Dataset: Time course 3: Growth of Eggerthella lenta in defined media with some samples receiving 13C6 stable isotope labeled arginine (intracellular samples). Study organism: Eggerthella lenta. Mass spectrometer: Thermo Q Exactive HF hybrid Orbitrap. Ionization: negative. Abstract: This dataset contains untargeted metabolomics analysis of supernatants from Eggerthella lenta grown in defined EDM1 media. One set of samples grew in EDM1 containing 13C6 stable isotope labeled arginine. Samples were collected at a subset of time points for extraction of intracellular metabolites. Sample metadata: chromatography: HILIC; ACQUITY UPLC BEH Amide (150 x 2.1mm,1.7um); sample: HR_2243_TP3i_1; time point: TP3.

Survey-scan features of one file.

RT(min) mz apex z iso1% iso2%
2.79 174.0242 2.2e4 - - -
2.79 157.0507 1.7e4 - - -
2.79 192.9329 1.7e4 - - -
2.80 247.0053 4.0e4 - - -
2.80 103.0246 3.5e4 - - -
2.82 249.0211 7.6e4 - - -
2.82 218.0133 4.1e4 - - -
2.82 220.0299 3.3e4 - - -
2.82 247.0286 2.8e4 - - -
2.82 151.0197 2.4e4 - - -
2.82 175.0205 2.0e4 - - -
2.84 177.0191 4.6e4 - - -
2.86 111.0201 1.5e5 - - -
2.86 61.0102 8.3e4 - - -
2.86 176.0230 4.1e4 - - -
2.86 202.9982 3.7e4 - - -
2.86 150.0264 3.5e4 - - -
2.86 133.9918 3.0e4 - - -
2.86 219.0102 2.6e4 - - -
2.86 161.0071 2.4e4 - - -
2.86 246.0088 2.0e4 - - -
2.86 168.0129 1.9e4 - - -
2.86 131.0194 1.9e4 - - -
2.86 195.0269 1.8e4 - - -
2.86 231.9982 1.5e4 - - -
2.86 219.0334 1.5e4 - - -
2.87 60.0138 1.6e4 - - -
2.88 106.0165 2.1e4 - - -
2.88 146.9415 1.6e4 - - -
2.88 112.9905 1.5e4 - - -
2.89 116.0717 1.0e5 - - -
2.91 104.0209 1.9e5 - - -
2.91 100.9337 1.6e5 - - -
2.91 134.0143 1.0e5 - - -
2.91 160.9356 6.9e4 - - -
2.91 205.8398 3.8e4 - - -
2.91 263.8525 3.4e4 - - -
2.91 178.0510 2.1e4 - - -
2.91 150.0234 2.0e4 - - -
2.91 137.9912 1.6e4 - - -
2.91 212.0635 1.4e4 - - -
2.92 207.8369 3.8e4 - - -
2.92 159.9392 2.1e4 - - -
2.92 233.0090 1.6e4 - - -
2.93 136.8945 1.7e4 - - -
2.95 184.9932 1.4e4 - - -
2.98 190.8806 2.1e4 - - -
3.03 115.0401 6.2e4 - - -
3.06 190.0545 2.0e5 - - -
3.08 301.8263 1.6e4 - - -
3.16 212.1298 2.2e4 - - -
3.16 148.0616 2.1e4 - - -
3.16 299.8293 1.6e4 - - -
3.16 187.9080 1.4e4 - - -
3.19 112.9646 3.1e4 - - -
3.19 191.0562 2.2e4 - - -
3.20 111.0201 1.4e5 - - -
3.20 174.0595 4.4e4 - - -
3.20 94.9807 1.4e4 - - -
3.21 190.9753 2.2e4 - - -
3.22 112.9879 3.4e4 - - -
3.24 192.9329 1.6e4 - - -
3.24 231.8687 1.4e4 - - -
3.27 68.9958 2.1e5 - - -
3.27 100.9337 1.8e5 - - -
3.27 112.9636 3.4e4 - - -
3.29 218.1035 3.2e4 - - -
3.29 112.9810 1.6e4 - - -
3.29 408.8238 1.4e4 - - -
3.31 143.0350 1.7e4 - - -
3.32 140.9862 5.4e4 - - -
3.34 91.0201 4.7e4 - - -
3.34 61.9974 3.9e4 - - -
3.34 168.0667 1.6e4 - - -
3.34 146.9719 1.5e4 - - -
3.36 171.0431 4.5e4 - - -
3.36 190.8781 1.8e4 - - -
3.38 212.1327 2.2e4 - - -
3.38 357.2222 2.1e4 - - -
3.38 145.0700 1.6e4 - - -
3.40 91.0076 2.0e4 - - -
3.44 133.0507 5.8e4 - - -
3.45 137.0357 1.2e5 1 8 -
3.46 68.9958 2.2e5 - - -
3.46 170.8709 4.5e4 - - -
3.46 294.8968 1.6e4 - - -
3.46 214.9380 1.5e4 - - -
3.48 111.0201 1.3e5 - - -
3.48 165.0226 4.1e4 - - -
3.48 113.0076 3.5e4 - - -
3.48 190.8587 2.2e4 - - -
3.48 212.1317 2.2e4 - - -
3.48 187.9083 1.8e4 - - -
3.48 146.9712 1.7e4 - - -
3.48 231.9958 1.6e4 - - -
3.48 248.8873 1.5e4 - - -
3.49 100.9337 1.8e5 - - -
3.50 247.8925 1.5e4 - - -
3.51 91.0194 5.4e4 - - -
3.51 61.9971 4.1e4 - - -
3.54 90.9886 4.3e4 - - -
3.55 91.0069 2.5e4 - - -
3.55 112.9913 1.4e4 - - -
3.56 119.9470 2.8e4 - - -
3.56 134.8947 2.5e4 - - -
3.59 335.8914 3.6e4 - - -
3.59 134.0143 2.9e4 - - -
3.59 321.9039 1.8e4 - - -
3.59 188.8948 1.5e4 - - -
3.64 212.0177 2.3e4 - - -
3.64 190.8800 1.9e4 - - -
3.64 214.8240 1.5e4 - - -
3.65 140.9861 5.1e4 - - -
3.65 325.8624 3.2e4 - - -
3.65 182.9887 1.7e4 - - -
3.65 112.9903 1.5e4 - - -
3.67 181.0508 2.2e4 - - -
3.68 66.0098 2.3e4 - - -
3.69 99.0088 5.8e4 - - -
3.69 169.8341 2.1e4 - - -
3.69 91.0004 1.6e4 - - -
3.71 100.9337 1.9e5 - - -
3.71 128.0102 4.1e4 - - -
3.71 229.0388 1.5e4 - - -
3.72 91.0202 4.7e4 - - -
3.72 117.0144 1.4e4 - - -
3.73 140.9861 5.0e4 - - -
3.74 243.8814 3.0e4 - - -
3.74 284.9317 2.7e4 - - -
3.74 161.0264 2.6e4 - - -
3.74 235.9197 2.2e4 - - -
3.74 269.9114 2.2e4 - - -
3.74 296.9301 2.0e4 - - -
3.74 288.9656 1.9e4 - - -
3.74 231.0124 1.9e4 - - -
3.75 216.9442 1.4e5 - - -
3.75 118.0510 1.2e5 - - -
3.75 73.0295 1.2e5 - - -
3.75 206.9154 9.7e4 - - -
3.75 99.0089 9.5e4 - - -
3.75 201.9971 7.5e4 - - -
3.75 241.8846 5.5e4 - - -
3.75 279.8579 5.1e4 - - -
3.75 277.8611 4.0e4 - - -
3.75 185.0069 3.3e4 - - -
3.75 208.9122 2.9e4 - - -
3.75 199.9419 2.5e4 - - -
3.75 218.9445 2.1e4 - - -
3.75 298.9306 2.0e4 - - -
3.75 261.9419 2.0e4 - - -
3.75 257.0281 1.8e4 - - -
3.75 172.9543 1.8e4 - - -
3.75 242.8923 1.4e4 - - -
3.75 235.9335 1.4e4 - - -
3.77 233.9355 7.4e4 - - -
3.77 257.9476 4.9e4 - - -
3.77 301.8955 1.9e4 - - -
3.77 245.9474 1.7e4 - - -
3.77 142.9290 1.6e4 - - -
3.78 364.8743 1.4e4 - - -
3.79 116.9973 3.6e4 - - -
3.79 113.0086 2.9e4 - - -
3.79 190.9790 1.4e4 - - -
3.80 197.8081 1.1e5 - - -
3.80 282.8413 5.0e4 - - -
3.80 174.0966 3.8e4 - - -
3.80 222.8301 3.0e4 - - -
3.80 316.9095 2.8e4 - - -
3.80 99.0453 2.4e4 - - -
3.80 253.8269 2.3e4 - - -
3.80 174.9780 1.9e4 - - -
3.80 167.8368 1.6e4 - - -
3.82 68.9958 2.1e5 - - -
3.82 259.8164 1.1e5 - - -
3.82 143.0350 9.1e4 - - -
3.82 199.8051 5.3e4 - - -
3.82 176.0388 3.9e4 - - -
3.82 284.8383 3.6e4 - - -
3.82 258.8190 2.6e4 - - -
3.82 212.1302 2.1e4 - - -
3.82 146.9706 1.4e4 - - -
3.82 196.8534 1.4e4 - - -
3.82 214.9366 1.4e4 - - -
3.82 354.0318 1.4e4 - - -
3.83 61.9797 3.4e4 - - -
3.83 249.9222 2.0e4 - - -
3.89 117.9191 1.7e4 - - -
3.89 112.9808 1.5e4 - - -
3.91 166.8332 1.5e4 - - -
3.96 315.8336 7.6e4 - - -
3.96 188.9493 5.8e4 - - -
3.96 221.9030 3.0e4 - - -
3.96 177.9032 2.0e4 - - -
3.97 115.0209 4.8e4 - - -
3.97 185.0126 4.5e4 - - -
3.97 263.8896 2.8e4 - - -
3.97 145.0507 2.6e4 - - -
3.97 102.9569 1.6e4 - - -
3.97 140.0353 1.6e4 - - -
3.97 231.9952 1.5e4 - - -
